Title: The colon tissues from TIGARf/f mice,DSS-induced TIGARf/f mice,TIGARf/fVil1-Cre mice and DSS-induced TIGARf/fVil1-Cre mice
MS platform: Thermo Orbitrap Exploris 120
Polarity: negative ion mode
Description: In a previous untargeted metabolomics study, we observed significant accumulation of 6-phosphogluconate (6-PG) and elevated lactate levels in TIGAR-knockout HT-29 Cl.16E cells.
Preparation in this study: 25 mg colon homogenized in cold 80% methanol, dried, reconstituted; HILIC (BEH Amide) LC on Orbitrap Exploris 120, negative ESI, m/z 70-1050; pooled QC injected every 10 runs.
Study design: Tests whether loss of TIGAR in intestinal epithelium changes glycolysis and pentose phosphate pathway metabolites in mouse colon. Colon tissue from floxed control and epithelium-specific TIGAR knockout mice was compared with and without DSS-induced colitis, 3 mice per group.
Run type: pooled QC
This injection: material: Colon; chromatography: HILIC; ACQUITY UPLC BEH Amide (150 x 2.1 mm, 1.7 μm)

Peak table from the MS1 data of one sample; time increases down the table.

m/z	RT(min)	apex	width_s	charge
171.8309	3.76	4.4e5	3	-
602.3459	3.76	3.4e5	3	1
825.4702	3.76	2.7e5	3	1
718.4796	3.76	2.0e5	3	-
558.3332	3.76	1.9e5	3	1
81.9471	3.76	7.3e5	3	-
79.3869	3.76	6.5e5	3	-
677.4950	3.76	3.7e5	4	1
723.5031	3.76	2.9e5	3	1
585.3526	3.76	2.3e5	3	1
763.5093	3.76	2.2e5	3	1
798.4497	3.76	1.8e5	4	1
664.3810	3.76	1.7e5	3	-
79.4973	3.77	4.4e5	3	-
203.0872	3.77	2.4e5	4	-
795.4320	3.77	1.5e5	3	-
82.3891	3.77	8.9e5	3	-
538.3516	3.77	5.2e5	3	-
757.4223	3.77	2.4e5	4	1
79.6088	3.77	1.9e5	1	-
82.5005	3.77	1.8e5	4	-
199.1704	3.77	1.7e5	4	-
580.3620	3.78	8.2e5	3	1
813.5357	3.78	2.2e5	2	1
658.3953	3.78	1.7e5	2	1
293.0517	3.79	3.1e5	2	-
610.4086	3.79	2.3e5	3	-
293.0205	3.79	2.0e5	2	-
217.0340	3.79	1.9e5	3	-
192.9898	3.79	1.8e5	3	-
539.3547	3.79	1.5e5	3	-
220.0088	3.79	4.8e5	2	-
119.9470	3.79	4.4e5	3	-
207.9533	3.79	3.9e5	3	-
92.0254	3.79	2.2e5	3	-
136.0285	3.79	1.7e5	2	-
232.9993	3.79	1.6e5	2	-
250.9718	3.79	1.5e5	3	-
578.3463	3.80	9.6e5	3	1
136.8917	3.80	1.9e5	3	-
537.3311	3.81	7.2e5	3	1
557.3208	3.81	4.5e5	3	-
608.3934	3.81	4.4e5	3	1
530.3019	3.81	3.6e5	3	-
171.8343	3.81	1.5e5	3	-
636.3492	3.82	2.8e5	3	1
101.0244	3.82	1.6e5	3	-
85.0043	3.82	1.2e6	3	-
626.3461	3.82	6.8e5	3	1
480.3091	3.82	4.0e5	3	-
596.3934	3.83	2.7e5	3	1
405.2641	3.83	2.0e5	3	-
556.3523	3.83	5.6e5	3	1
667.3558	3.83	1.7e5	3	-
585.3520	3.84	1.2e6	3	1
664.3805	3.84	9.8e5	3	1
604.3616	3.84	5.6e5	3	-
585.3859	3.84	3.6e5	3	1
560.3300	3.84	3.6e5	3	-
606.3780	3.84	3.1e5	3	1
640.3366	3.84	1.9e5	3	1
552.3299	3.84	1.8e5	3	-
746.3843	3.84	1.6e5	3	-
466.0908	3.84	2.3e5	2	2
680.3545	3.84	1.7e5	3	-
93.0207	3.85	2.5e5	21	-
508.3405	3.85	1.3e6	3	1
558.3335	3.85	1.1e6	3	1
740.3698	3.85	3.1e5	3	1
605.3652	3.86	1.7e5	3	-
610.3722	3.86	1.7e5	2	1
116.9286	3.86	2.7e5	13	-
563.3468	3.87	5.5e5	3	1
245.8948	3.87	5.0e5	2	-
583.3358	3.87	2.4e5	2	1
662.3649	3.87	2.1e5	3	1
556.3189	3.87	2.0e5	3	-
190.8593	3.87	1.7e5	2	-
144.8664	3.87	1.6e5	2	-
216.8803	3.87	3.4e5	2	-
268.9197	3.87	3.0e5	2	-
506.3249	3.87	2.5e5	3	1
165.8373	3.87	2.4e5	5	-
163.8403	3.87	2.4e5	3	-
218.8764	3.87	2.0e5	2	-
581.3220	3.87	2.2e5	3	-
566.3451	3.87	1.6e5	2	-
222.8727	3.87	1.5e5	3	-
504.3092	3.88	3.1e5	3	1
131.0714	3.88	6.3e5	2	-
392.1194	3.88	4.9e5	3	-
418.0963	3.88	4.4e5	6	-
756.4865	3.88	1.5e5	3	-
464.3146	3.89	7.4e5	3	1
582.3430	3.89	3.3e5	3	-
99.0086	3.89	3.3e5	1	-
341.0833	3.89	2.5e5	14	-
171.9863	3.89	2.2e5	3	-
211.0360	3.89	1.8e5	9	-
660.3483	3.89	1.7e5	3	1
407.2796	3.89	1.6e5	3	1
765.5130	3.89	1.4e5	4	1
561.3311	3.89	5.5e5	3	1
211.9292	3.89	4.7e5	3	-
652.3236	3.89	2.6e5	3	1
243.0180	3.89	1.7e5	6	-
474.0750	3.89	1.6e5	3	-
467.3010	3.89	1.5e5	3	1
729.4687	3.89	1.5e5	3	1
129.0194	3.90	1.2e6	3	1
112.9856	3.90	1.1e6	4	-
287.9943	3.90	4.9e5	7	-
213.9263	3.90	1.6e5	3	-
176.8433	3.90	1.5e5	10	-
526.3145	3.90	1.5e5	3	1
712.3355	3.90	6.1e5	3	1
1049.6781	3.90	5.7e5	2	-
238.9482	3.90	4.8e5	3	-
566.3829	3.90	4.7e5	3	1
498.3545	3.90	3.9e5	3	1
99.0087	3.90	3.6e5	1	-
123.9021	3.90	3.4e5	17	-
470.3233	3.90	2.7e5	3	-
524.2779	3.90	2.1e5	3	1
140.9863	3.90	2.1e5	6	-
314.9883	3.90	1.6e5	3	-
696.3574	3.90	1.6e5	3	-
555.3053	3.90	1.5e5	3	-
138.5883	3.90	1.5e5	3	-
191.0197	3.91	6.1e5	3	-
612.3052	3.91	3.2e5	3	1
718.3525	3.91	2.0e5	3	1
639.3249	3.91	2.0e5	3	-
269.1395	3.91	1.4e5	7	-
425.1227	3.91	3.5e5	6	-
500.2783	3.92	4.6e5	3	1
513.3112	3.92	4.1e5	3	1
754.4725	3.92	1.5e5	4	1
460.2828	3.92	2.8e5	3	1
171.8309	3.93	4.1e5	17	-
167.8371	3.93	9.3e5	33	-
247.8923	3.93	1.7e5	5	-
245.8948	3.94	1.2e6	13	-
540.3670	3.94	9.8e5	2	1
216.8804	3.94	6.5e5	15	-
218.8765	3.94	3.8e5	14	-
189.8617	3.94	2.2e5	17	-
191.8581	3.94	1.6e5	18	-
518.2863	3.94	1.5e5	3	1
478.2936	3.94	5.0e5	3	1
209.9491	3.95	1.0e6	14	1
244.8971	3.95	2.0e5	14	-
212.7858	3.95	1.8e5	35	-
209.0456	3.96	3.8e5	2	1
218.7784	3.97	1.7e5	35	-
528.3089	3.98	4.9e5	3	1
216.7806	3.98	3.2e5	36	-
452.2779	3.98	6.3e5	3	1
217.8782	3.98	3.1e5	16	-
526.2922	3.98	1.7e5	3	1
504.3100	3.99	1.9e5	2	1
171.8852	3.99	3.5e5	16	-
883.5334	4.00	2.1e5	2	1
885.5492	4.00	3.0e5	3	1
169.8341	4.01	1.3e6	33	-
214.7832	4.01	3.5e5	36	-
502.2948	4.01	3.6e5	3	1
116.9286	4.01	2.9e5	5	-
741.1462	4.01	2.0e5	3	1
562.3130	4.01	1.7e5	3	1
112.9856	4.02	8.0e5	9	-
370.0688	4.02	3.3e5	3	2
857.5184	4.02	3.1e5	2	1
116.9286	4.03	2.5e5	5	-
466.2940	4.04	2.4e5	2	1
859.5327	4.04	1.5e5	3	1
466.3298	4.04	1.5e5	2	1
476.2780	4.05	6.9e5	3	1
464.3144	4.06	3.8e5	3	1
120.0316	4.06	3.6e5	7	-
598.3726	4.06	3.1e5	2	1
119.9470	4.06	2.9e5	1	-
534.2815	4.06	1.8e5	2	1
119.9470	4.07	3.3e5	2	-
586.3363	4.08	1.6e5	3	1
450.2623	4.09	4.4e5	3	1
939.6417	4.10	7.3e5	3	1
369.2276	4.10	6.3e5	3	1
963.6859	4.10	6.0e5	3	1
966.6594	4.10	5.2e5	3	1
438.2987	4.10	5.0e5	3	1
93.0207	4.11	2.3e5	16	-
117.0558	4.12	4.6e5	2	-
570.3413	4.12	3.8e5	2	1
119.9470	4.14	3.4e5	3	-
123.9021	4.14	3.4e5	16	-
71.0139	4.15	3.1e5	2	-
85.0043	4.16	1.1e6	1	-
167.0462	4.18	9.2e5	3	1
467.3012	4.18	1.9e5	3	1
